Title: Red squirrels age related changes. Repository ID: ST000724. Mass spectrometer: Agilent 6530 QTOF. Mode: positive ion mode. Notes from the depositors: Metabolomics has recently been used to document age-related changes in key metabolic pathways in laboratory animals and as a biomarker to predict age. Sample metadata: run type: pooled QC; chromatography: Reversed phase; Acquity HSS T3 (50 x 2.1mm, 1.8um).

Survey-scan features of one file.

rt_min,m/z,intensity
4.34,246.074,3.3e3
4.35,288.108,3.4e3
4.36,293.064,9.5e3
4.38,182.079,3.5e3
4.38,160.097,3.4e3
4.38,220.120,3.1e3
4.40,418.199,5.6e3
4.40,196.098,5.3e3
4.41,189.019,3.9e3
4.41,244.065,3.0e3
4.41,211.059,9.0e3
4.42,261.143,2.5e3
4.46,73.066,3.4e3
4.47,135.102,9.6e3
4.47,210.044,3.7e3
4.48,226.017,3.0e3
4.51,195.064,3.2e3
4.51,185.114,3.0e3
4.55,223.065,2.8e3
4.56,298.097,1.0e4
4.56,245.046,5.6e3
4.56,225.119,2.6e3
4.58,198.046,2.7e3
4.67,151.073,3.1e3
4.69,248.118,4.2e3
4.72,155.070,5.3e3
4.79,142.965,3.2e3
4.81,134.040,2.4e3
4.82,245.092,4.0e3
4.87,226.017,2.5e3
4.91,210.045,3.0e3
4.91,218.017,5.0e3
4.91,199.042,3.5e3
4.91,250.030,2.6e3
4.92,162.055,7.8e3
4.92,403.088,5.8e3
4.92,383.088,3.3e3
4.92,152.070,2.7e3
4.92,598.112,2.6e3
4.92,413.043,2.5e3
4.93,576.129,8.0e3
4.93,397.071,6.0e3
4.93,224.030,4.4e3
4.93,275.011,3.8e3
4.93,293.045,3.4e3
4.93,259.040,3.0e3
4.93,196.040,2.6e3
4.94,155.013,9.8e3
4.95,113.985,3.1e3
4.96,239.149,8.3e3
4.96,261.041,5.9e3
4.96,226.015,2.4e3
4.97,130.159,3.3e3
4.98,213.075,2.9e3
5.01,138.055,7.2e3
5.01,608.246,2.5e3
5.01,183.099,4.5e3
5.02,402.206,3.4e3
5.07,190.050,3.2e3
5.09,134.040,2.4e3
5.11,158.999,2.4e3
5.12,149.003,2.7e3
5.13,167.013,2.9e3
5.15,275.139,7.1e3
5.17,167.068,2.4e3
5.21,116.029,3.0e3
5.25,110.009,3.2e3
5.25,259.089,3.1e3
5.26,84.960,1.1e4
5.26,192.106,2.6e3
5.31,141.089,8.6e3
5.31,316.213,1.5e4
5.31,126.976,3.8e3
5.41,118.093,3.2e3
5.41,116.037,2.8e3
5.47,93.055,7.0e3
5.47,206.058,8.2e3
5.49,138.063,1.2e4
5.49,120.054,1.1e4
5.52,194.126,2.7e3
5.54,158.011,4.2e3
5.55,159.007,2.4e3
5.58,126.983,3.9e3
5.65,608.248,2.7e3
5.66,115.079,5.7e3
5.67,155.071,8.0e3
5.67,61.011,3.7e3
5.67,455.157,3.0e3
5.67,69.073,3.0e3
5.67,217.043,2.4e3
5.75,159.002,2.5e3
5.77,323.076,5.4e3
5.77,116.519,3.4e3
5.77,137.034,3.2e3
5.80,167.018,2.5e3
5.84,252.088,6.4e3
5.85,134.043,2.6e3
5.86,274.072,3.4e3
5.87,125.060,3.3e3
5.88,143.070,3.8e3
